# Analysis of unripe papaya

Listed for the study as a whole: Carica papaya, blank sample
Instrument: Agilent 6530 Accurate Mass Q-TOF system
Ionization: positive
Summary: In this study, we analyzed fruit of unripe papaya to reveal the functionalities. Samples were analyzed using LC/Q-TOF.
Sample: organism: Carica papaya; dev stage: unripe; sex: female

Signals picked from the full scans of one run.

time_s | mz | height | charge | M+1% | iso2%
692 | 127.023 | 7.2e3 | - | - | -
699 | 84.959 | 3.9e3 | - | - | -
708 | 922.010 | 3.4e4 | - | - | -
713 | 151.034 | 7.1e3 | - | - | -
736 | 127.071 | 8.0e3 | - | - | -
814 | 418.241 | 6.4e3 | - | - | -
815 | 135.042 | 4.7e3 | - | - | -
816 | 315.104 | 2.8e4 | 1 | 17 | 4
816 | 353.059 | 6.0e3 | - | - | -
816 | 383.079 | 4.8e3 | - | - | -
816 | 332.131 | 8.5e4 | 1 | 15 | -
816 | 177.029 | 5.3e3 | 1 | 8 | -
816 | 163.058 | 5.3e3 | - | - | -
817 | 337.085 | 7.9e3 | - | - | -
817 | 145.047 | 4.6e3 | - | - | -
817 | 169.041 | 7.2e3 | 2 | 33 | -
819 | 298.095 | 2.3e4 | 1 | 15 | 7
821 | 922.010 | 3.6e4 | - | - | -
828 | 188.070 | 1.6e4 | - | - | -
829 | 205.097 | 2.7e4 | - | - | -
850 | 284.074 | 4.1e3 | - | - | -
856 | 371.214 | 6.2e3 | 1 | 23 | -
857 | 231.168 | 4.8e3 | 1 | 18 | -
860 | 418.240 | 6.9e4 | 1 | 21 | 5
885 | 346.148 | 9.5e3 | - | - | -
894 | 418.240 | 5.0e3 | - | - | -
901 | 307.078 | 4.6e3 | - | - | -
910 | 130.158 | 1.4e4 | 1 | 10 | -
912 | 272.183 | 9.3e3 | 1 | 17 | -
916 | 125.985 | 4.1e3 | - | - | -
925 | 168.048 | 4.2e3 | - | - | -
928 | 392.188 | 5.5e3 | - | - | -
928 | 213.110 | 4.2e3 | 1 | 15 | -
928 | 397.142 | 3.9e3 | 1 | 17 | -
933 | 121.051 | 4.1e3 | - | - | -
940 | 344.227 | 4.2e3 | - | - | -
946 | 376.097 | 4.1e3 | - | - | -
949 | 256.189 | 1.4e5 | 1 | 15 | 2
949 | 227.089 | 8.5e3 | - | - | -
950 | 406.167 | 2.1e4 | 1 | 20 | 5
966 | 388.251 | 6.9e3 | 1 | 22 | -
975 | 322.118 | 6.0e3 | 1 | 24 | 9
977 | 151.035 | 1.3e4 | 2 | 23 | -
977 | 301.064 | 4.8e3 | - | - | -
978 | 257.062 | 7.4e3 | - | - | -
978 | 276.024 | 1.8e4 | 1 | 14 | 10
978 | 306.042 | 4.5e3 | 1 | 34 | -
978 | 260.051 | 6.7e4 | 1 | 13 | -
978 | 497.106 | 4.4e4 | 1 | 30 | 15
978 | 249.054 | 8.9e3 | 2 | 40 | -
978 | 116.033 | 7.4e3 | 1 | 7 | -
978 | 393.074 | 5.4e3 | 1 | 33 | -
978 | 142.030 | 5.0e3 | - | - | -
979 | 238.069 | 1.0e6 | 1 | 12 | 2
979 | 734.162 | 2.8e4 | 1 | 49 | 32
979 | 513.077 | 7.1e3 | 1 | 30 | 8
979 | 750.139 | 1.5e4 | 1 | 40 | 14
979 | 88.039 | 1.4e4 | 1 | 6 | -
979 | 123.043 | 5.5e3 | - | - | -
979 | 192.063 | 4.0e3 | - | - | -
979 | 220.058 | 5.2e4 | 1 | 14 | 2
979 | 105.033 | 1.1e4 | 1 | 11 | -
979 | 529.049 | 7.6e3 | 1 | 32 | 23
980 | 194.079 | 7.3e3 | - | - | -
980 | 159.543 | 5.1e3 | - | - | -
984 | 508.126 | 6.4e3 | 1 | 25 | 14
987 | 328.209 | 1.5e4 | 2 | 42 | -
991 | 432.276 | 6.7e3 | 1 | 27 | -
991 | 136.074 | 3.7e4 | 1 | 11 | -
1000 | 246.176 | 6.7e3 | 1 | 12 | -
1011 | 292.079 | 5.2e3 | 1 | 20 | -
1011 | 476.302 | 5.1e3 | - | - | -
1019 | 531.338 | 9.5e3 | 1 | 34 | 9
1019 | 266.172 | 1.2e4 | 2 | 35 | -
1025 | 252.084 | 1.2e4 | 1 | 14 | -
1032 | 491.344 | 1.1e5 | 1 | 30 | 6
1033 | 246.176 | 9.7e4 | 2 | 32 | -
1041 | 247.685 | 5.4e3 | 2 | 22 | -
1044 | 491.344 | 2.9e4 | - | - | -
1044 | 239.683 | 5.9e3 | - | - | -
1044 | 246.176 | 2.6e4 | 2 | 33 | -
1044 | 247.183 | 1.3e4 | - | - | -
1045 | 478.358 | 6.1e3 | - | - | -
1046 | 238.179 | 1.4e6 | 2 | 32 | -
1046 | 475.349 | 8.4e5 | 1 | 31 | 5
1046 | 407.287 | 4.4e3 | 1 | 28 | -
1046 | 220.167 | 6.7e3 | - | - | -
1046 | 247.685 | 5.0e3 | - | - | -
1047 | 239.304 | 4.0e3 | - | - | -
1048 | 192.063 | 5.4e3 | - | - | -
1051 | 127.071 | 6.2e3 | - | - | -
1055 | 478.358 | 6.3e3 | - | - | -
1056 | 238.178 | 1.2e6 | 2 | 32 | -
1056 | 475.349 | 9.9e5 | 1 | 32 | 5
1056 | 220.167 | 5.3e3 | - | - | -
1057 | 407.287 | 4.3e3 | - | - | -
1061 | 252.157 | 7.0e3 | - | - | -
1064 | 355.147 | 1.0e4 | - | - | -
1064 | 376.076 | 4.3e3 | - | - | -
1067 | 238.801 | 4.9e3 | - | - | -
1068 | 475.349 | 4.3e5 | 1 | 30 | 5
1068 | 238.179 | 3.2e5 | 2 | 30 | -
1089 | 127.023 | 4.5e3 | - | - | -
1089 | 245.169 | 1.2e4 | 2 | 35 | -
1091 | 922.010 | 4.3e4 | 1 | 21 | 3
1091 | 121.051 | 4.5e3 | - | - | -
1092 | 251.188 | 7.4e3 | 2 | 33 | -
1095 | 183.185 | 6.7e3 | 1 | 14 | -
1095 | 168.049 | 6.9e3 | 1 | 16 | -
1101 | 239.188 | 1.3e4 | 2 | 32 | -
1101 | 477.366 | 1.2e4 | - | - | -
1101 | 251.188 | 5.5e3 | - | - | -
1101 | 239.186 | 1.2e4 | 2 | 36 | -
1102 | 251.185 | 5.5e3 | 2 | 26 | -
1110 | 251.183 | 4.8e3 | - | - | -
1117 | 457.117 | 5.6e4 | 1 | 23 | 12
1118 | 254.191 | 4.0e3 | - | - | -
1127 | 252.084 | 3.1e4 | 1 | 15 | 2
1128 | 182.188 | 1.2e4 | 1 | 16 | -
1134 | 400.096 | 4.1e3 | - | - | -
1135 | 252.194 | 5.0e3 | - | - | -
1136 | 323.103 | 5.7e3 | 1 | 25 | -
1144 | 252.193 | 5.0e3 | - | - | -
1154 | 149.043 | 4.8e3 | - | - | -
1166 | 101.095 | 5.2e3 | - | - | -
1166 | 89.059 | 1.0e4 | - | - | -
1166 | 180.158 | 6.1e3 | - | - | -
1175 | 107.070 | 2.3e4 | - | - | -
1177 | 163.131 | 1.0e5 | 1 | 10 | -
1177 | 346.075 | 4.8e3 | 1 | 24 | 14
1186 | 241.201 | 4.5e3 | - | - | -
1207 | 207.157 | 7.3e3 | - | - | -
1225 | 183.077 | 4.4e3 | - | - | -
1256 | 127.071 | 9.1e3 | - | - | -
1261 | 171.148 | 7.0e3 | - | - | -
1264 | 186.220 | 1.0e4 | - | - | -
1274 | 110.008 | 8.3e3 | - | - | -
1322 | 188.199 | 7.6e3 | 1 | 15 | -
1323 | 143.069 | 4.4e3 | - | - | -
1325 | 175.095 | 4.8e3 | 1 | 13 | -
1347 | 246.241 | 4.1e3 | - | - | -
1373 | 226.179 | 5.4e3 | - | - | -
1373 | 244.188 | 8.6e3 | - | - | -
1408 | 115.111 | 4.3e3 | - | - | -
1409 | 191.162 | 1.3e4 | 1 | 14 | -
1409 | 59.050 | 5.0e3 | - | - | -
1413 | 261.108 | 4.6e3 | - | - | -
1422 | 115.075 | 5.1e3 | 1 | 12 | -
1442 | 163.074 | 7.8e4 | 1 | 11 | -
1450 | 163.128 | 6.9e3 | - | - | -
1455 | 270.168 | 9.4e3 | - | - | -
1456 | 277.082 | 1.1e4 | 1 | 15 | -
1456 | 117.090 | 2.6e4 | - | - | -
1456 | 123.043 | 4.1e3 | - | - | -
1456 | 239.126 | 2.6e5 | 1 | 14 | -
1456 | 163.074 | 1.9e5 | 1 | 11 | 1
1456 | 59.050 | 2.2e4 | 1 | 4 | -
1457 | 261.108 | 5.8e4 | 1 | 15 | 2
1463 | 241.132 | 5.0e3 | 1 | 20 | -
1464 | 205.142 | 3.5e4 | 1 | 12 | -
1464 | 87.044 | 1.5e4 | 1 | 6 | -
1464 | 222.168 | 8.0e3 | 1 | 17 | -
1486 | 228.194 | 2.8e4 | - | - | -
1487 | 274.272 | 3.8e4 | 1 | 18 | 3
1487 | 229.197 | 4.7e3 | - | - | -
1493 | 192.137 | 4.3e3 | - | - | -
1494 | 230.246 | 5.8e3 | 1 | 22 | -
1498 | 237.111 | 6.1e3 | 1 | 18 | -
1518 | 223.061 | 4.9e3 | - | - | -
1520 | 158.152 | 1.8e4 | 1 | 13 | -
1520 | 254.137 | 4.4e3 | - | - | -
1521 | 115.075 | 1.2e4 | - | - | -
1521 | 237.110 | 2.0e4 | - | - | -
1521 | 272.256 | 4.2e3 | - | - | -
1529 | 249.203 | 6.2e3 | - | - | -
1532 | 219.185 | 6.5e3 | 1 | 18 | -
1566 | 418.220 | 5.0e4 | - | - | -
1566 | 409.159 | 1.7e4 | 1 | 24 | 6
1566 | 105.069 | 8.6e3 | - | - | -
1566 | 426.136 | 6.6e3 | 1 | 46 | -
1566 | 387.178 | 3.5e5 | 1 | 23 | 4
1566 | 267.121 | 1.5e4 | 1 | 18 | -
1566 | 513.242 | 8.1e3 | - | - | -
1566 | 431.214 | 6.1e3 | - | - | -
1566 | 369.167 | 5.0e3 | - | - | -
1566 | 432.231 | 5.9e3 | - | - | -
1567 | 446.234 | 7.9e3 | - | - | -
1567 | 404.205 | 3.5e5 | 1 | 23 | 4
1567 | 425.133 | 2.5e4 | - | - | -
1567 | 281.100 | 5.0e3 | - | - | -
1567 | 121.064 | 9.9e3 | - | - | -
1567 | 445.230 | 2.6e4 | - | - | -
1567 | 419.223 | 1.4e4 | - | - | -
1568 | 178.121 | 4.8e3 | 1 | 20 | -
1574 | 231.249 | 5.0e3 | - | - | -
1575 | 230.246 | 3.1e4 | - | - | -
1584 | 151.034 | 4.4e3 | - | - | -
1585 | 239.126 | 6.8e3 | - | - | -
1594 | 387.177 | 1.8e4 | - | - | -
1595 | 409.159 | 4.7e3 | - | - | -
1595 | 239.126 | 6.4e3 | - | - | -
1595 | 425.133 | 4.3e3 | - | - | -
1595 | 388.181 | 4.2e3 | - | - | -
1617 | 223.095 | 4.7e3 | - | - | -
1617 | 149.022 | 6.8e3 | - | - | -
1617 | 177.053 | 1.0e4 | 1 | 13 | -
1618 | 127.072 | 8.0e3 | - | - | -
1620 | 163.130 | 4.5e3 | - | - | -
1624 | 302.303 | 3.0e4 | 1 | 21 | 3
1633 | 327.006 | 1.3e4 | 1 | 15 | 98
1633 | 331.000 | 4.5e3 | 1 | 14 | 16
1656 | 107.070 | 9.0e3 | - | - | -
1657 | 219.193 | 1.5e4 | 1 | 14 | 3
1658 | 236.220 | 4.8e3 | - | - | -
1665 | 415.209 | 1.9e4 | 1 | 28 | -
1665 | 446.250 | 5.0e3 | 1 | 32 | 9
1665 | 432.235 | 1.7e4 | 1 | 27 | 5
1679 | 111.116 | 6.9e3 | - | - | -
1680 | 129.126 | 1.3e4 | - | - | -
1686 | 520.336 | 2.0e4 | 1 | 31 | 6
1716 | 111.116 | 1.9e4 | - | - | -
1716 | 200.171 | 4.4e3 | 1 | 14 | -
1716 | 239.128 | 5.7e3 | - | - | -
1717 | 199.168 | 3.0e4 | - | - | -
1717 | 285.153 | 4.3e3 | - | - | -
1718 | 239.127 | 6.7e3 | 1 | 10 | -
1734 | 496.336 | 5.3e3 | - | - | -
1736 | 231.157 | 1.4e4 | 1 | 16 | -
1748 | 304.298 | 4.0e4 | 1 | 26 | 3
1752 | 297.081 | 4.7e3 | - | - | -
1753 | 223.062 | 5.0e3 | - | - | -
1761 | 330.334 | 1.2e4 | 1 | 22 | -
1765 | 515.363 | 5.3e3 | 2 | 61 | -
1765 | 270.313 | 5.5e3 | 1 | 22 | -
1770 | 493.350 | 7.9e3 | - | - | -
1771 | 493.852 | 4.3e3 | 1 | 17 | -
1775 | 471.839 | 5.7e3 | 2 | 36 | -
1776 | 471.337 | 1.1e4 | - | - | -
1778 | 522.352 | 1.4e4 | 1 | 31 | -
1781 | 449.324 | 1.4e4 | 2 | 51 | -
1786 | 427.311 | 1.6e4 | 2 | 46 | -
1787 | 267.158 | 9.1e3 | - | - | -
1788 | 149.058 | 3.9e3 | - | - | -
1792 | 405.298 | 1.4e4 | 2 | 45 | -
1798 | 748.537 | 8.1e3 | 1 | 44 | -
1804 | 704.510 | 8.8e3 | 1 | 39 | -
1804 | 337.213 | 4.6e3 | 1 | 24 | -
1805 | 404.277 | 7.3e3 | - | - | -
1805 | 418.292 | 5.1e3 | - | - | -
1810 | 660.484 | 8.8e3 | - | - | -
1817 | 616.458 | 8.6e3 | - | - | -
1820 | 402.354 | 7.1e3 | 1 | 28 | -
1822 | 572.433 | 9.2e3 | 1 | 33 | -
1825 | 207.172 | 5.7e3 | - | - | -
1827 | 226.214 | 5.0e3 | - | - | -
1829 | 528.407 | 1.1e4 | - | - | -
1832 | 267.170 | 6.7e3 | - | - | -
1833 | 279.229 | 7.6e3 | 1 | 22 | -
1836 | 484.381 | 1.2e4 | 1 | 35 | 8
1842 | 440.355 | 1.1e4 | 1 | 31 | 7
1848 | 396.329 | 1.2e4 | 1 | 25 | -
1849 | 327.076 | 9.1e3 | 1 | 22 | -
1854 | 335.276 | 3.9e3 | 1 | 24 | -
1855 | 352.303 | 8.1e3 | - | - | -
1855 | 308.277 | 6.2e3 | 1 | 25 | -
1855 | 291.250 | 4.4e3 | - | - | -
1860 | 247.225 | 5.0e3 | - | - | -
1868 | 435.292 | 4.8e3 | 1 | 27 | -
1868 | 452.319 | 1.6e5 | 1 | 24 | 4
1869 | 332.329 | 1.1e4 | 1 | 26 | -
1869 | 284.329 | 9.6e3 | 1 | 27 | -
1876 | 311.162 | 4.3e3 | 1 | 26 | -
1877 | 295.224 | 5.2e3 | - | - | -
1885 | 922.010 | 2.3e4 | 1 | 19 | 3
1891 | 922.010 | 8.4e3 | 1 | 24 | -
1892 | 358.367 | 5.5e3 | 1 | 26 | -
1896 | 298.180 | 5.7e3 | 1 | 25 | -
1901 | 295.224 | 5.6e3 | - | - | -
1905 | 293.172 | 7.4e3 | 1 | 21 | -
1907 | 330.262 | 4.0e3 | 1 | 27 | -
1917 | 259.189 | 1.4e4 | 1 | 17 | -
1921 | 326.376 | 4.8e3 | 1 | 33 | -
1923 | 389.109 | 1.2e4 | - | - | -
1924 | 371.099 | 1.9e4 | 1 | 39 | 22
1924 | 297.081 | 9.7e3 | 1 | 28 | -
1924 | 343.152 | 1.6e4 | 1 | 22 | -
1924 | 390.110 | 3.9e3 | - | - | -
1924 | 360.179 | 5.6e3 | 1 | 28 | -
1925 | 163.074 | 2.2e4 | 1 | 12 | -
1925 | 365.134 | 4.2e3 | - | - | -
1925 | 374.194 | 6.3e3 | - | - | -
1926 | 922.010 | 9.8e3 | - | - | -
1926 | 163.130 | 5.6e3 | - | - | -
1939 | 522.245 | 7.7e3 | 1 | 40 | 9
1942 | 340.391 | 2.5e4 | 1 | 26 | -
1943 | 430.385 | 6.1e3 | 1 | 32 | 7
1947 | 228.230 | 1.7e4 | 1 | 15 | -
1949 | 273.183 | 1.1e4 | - | - | -
1956 | 301.139 | 8.8e3 | 1 | 20 | -
1956 | 310.199 | 5.0e3 | 1 | 26 | -
1957 | 149.022 | 1.1e5 | 1 | 9 | 1
1957 | 205.084 | 6.7e4 | 1 | 14 | -
1957 | 279.157 | 2.1e5 | 1 | 17 | 2
1958 | 317.112 | 4.6e3 | - | - | -
1965 | 261.108 | 4.1e3 | 1 | 19 | -
1973 | 400.375 | 4.2e3 | - | - | -
1978 | 418.293 | 5.8e3 | - | - | -
1983 | 313.363 | 6.0e3 | - | - | -
1985 | 312.360 | 2.7e4 | - | - | -
1993 | 254.246 | 3.2e4 | 1 | 20 | -
1994 | 370.199 | 1.8e4 | 1 | 29 | -
2010 | 369.122 | 5.6e3 | - | - | -
2011 | 556.438 | 4.6e3 | 1 | 38 | -
2018 | 512.412 | 5.3e3 | 1 | 32 | -
2025 | 468.386 | 7.0e3 | 1 | 31 | -
2031 | 424.360 | 8.8e3 | - | - | -
2033 | 425.211 | 1.8e4 | 1 | 24 | 5
2033 | 441.185 | 9.1e3 | 1 | 23 | -
2033 | 403.230 | 8.1e4 | 1 | 22 | -
2033 | 434.272 | 2.1e4 | 1 | 25 | 6
2033 | 329.157 | 1.7e4 | 1 | 17 | -
2038 | 380.334 | 1.2e4 | 1 | 25 | -
2038 | 289.235 | 1.1e4 | - | - | -
2038 | 306.263 | 5.7e3 | 1 | 23 | -
2038 | 363.307 | 4.6e3 | 1 | 28 | -
2038 | 171.145 | 3.9e3 | - | - | -
2040 | 319.282 | 9.3e3 | - | - | -
2041 | 336.309 | 2.0e4 | 1 | 21 | -
2042 | 280.261 | 1.5e4 | - | - | -
2042 | 111.116 | 5.7e3 | - | - | -
2043 | 199.167 | 1.6e4 | 1 | 18 | -
2043 | 287.219 | 9.5e3 | 1 | 24 | -
2043 | 304.247 | 1.2e4 | - | - | -
2045 | 275.256 | 9.2e3 | 1 | 20 | -
2046 | 292.282 | 6.2e3 | - | - | -
2056 | 506.250 | 1.1e4 | 1 | 37 | 8
2056 | 489.223 | 2.1e4 | 1 | 39 | 8
2056 | 547.276 | 7.1e3 | 1 | 37 | 12
2058 | 339.229 | 6.3e3 | 1 | 31 | -
2059 | 388.390 | 1.6e4 | 1 | 30 | 7
2068 | 445.115 | 4.6e3 | 1 | 44 | 32
2069 | 463.127 | 4.2e3 | - | - | -
2073 | 268.261 | 5.5e3 | - | - | -
2073 | 239.127 | 7.2e3 | - | - | -
2074 | 420.315 | 1.4e4 | - | - | -
2076 | 340.391 | 6.2e4 | 1 | 26 | -
2080 | 352.316 | 4.9e3 | - | - | -
2089 | 357.239 | 4.6e3 | - | - | -
2090 | 177.125 | 6.9e3 | 1 | 20 | -
2099 | 350.323 | 4.6e3 | - | - | -
2101 | 394.349 | 3.9e3 | 1 | 27 | -
2113 | 256.261 | 8.7e3 | 1 | 21 | -
2113 | 391.281 | 5.1e3 | - | - | -
2118 | 457.284 | 8.5e3 | - | - | -
2119 | 498.293 | 4.6e3 | - | - | -
2119 | 398.230 | 3.6e5 | 1 | 24 | 4
2119 | 456.282 | 2.3e4 | - | - | -
2119 | 149.022 | 2.2e4 | 1 | 9 | -
2119 | 420.211 | 1.2e4 | 1 | 26 | 6
2119 | 436.185 | 8.6e3 | 1 | 26 | 13
2130 | 502.406 | 5.7e3 | 1 | 39 | -
2133 | 502.407 | 6.1e3 | - | - | -
2133 | 340.391 | 6.1e3 | - | - | -
2133 | 369.428 | 5.5e3 | - | - | -
2133 | 327.250 | 5.0e3 | - | - | -
2134 | 399.233 | 5.8e3 | - | - | -
2142 | 489.394 | 1.6e4 | - | - | -
2143 | 488.391 | 5.0e4 | - | - | -
2147 | 368.422 | 6.5e5 | 1 | 27 | 4
2147 | 282.277 | 9.2e4 | 1 | 20 | -
2147 | 179.069 | 3.6e4 | 1 | 11 | 1
2147 | 291.193 | 3.1e4 | 1 | 19 | -
2147 | 161.058 | 8.5e3 | 1 | 15 | -
2156 | 419.312 | 7.7e4 | 1 | 29 | 5
2175 | 239.127 | 5.6e3 | - | - | -
2188 | 554.171 | 4.3e3 | - | - | -
2189 | 371.099 | 3.9e3 | - | - | -
2196 | 453.377 | 3.8e3 | - | - | -
2197 | 452.374 | 1.1e4 | - | - | -
2198 | 229.197 | 5.7e3 | - | - | -
2199 | 417.364 | 1.3e4 | - | - | -
2199 | 228.193 | 3.7e4 | - | - | -
2199 | 444.376 | 2.2e4 | - | - | -
2199 | 486.386 | 5.1e3 | 1 | 41 | -
2199 | 214.178 | 4.8e3 | 1 | 20 | -
2199 | 226.178 | 9.8e4 | 1 | 14 | -
2199 | 244.188 | 1.9e4 | - | - | -
2199 | 208.167 | 1.4e4 | - | - | -
2199 | 209.156 | 8.2e3 | - | - | -
2199 | 191.142 | 5.4e3 | - | - | -
2199 | 408.305 | 5.3e3 | - | - | -
2199 | 173.131 | 4.5e3 | - | - | -
2199 | 424.280 | 4.3e3 | 1 | 28 | -
2200 | 198.183 | 8.2e3 | - | - | -
2200 | 445.379 | 6.0e3 | - | - | -
2203 | 408.359 | 5.1e3 | - | - | -
2204 | 364.339 | 4.3e3 | - | - | -
2206 | 432.190 | 5.1e3 | 1 | 30 | 41
2211 | 256.225 | 4.4e3 | - | - | -
2211 | 254.209 | 4.2e3 | 1 | 23 | -
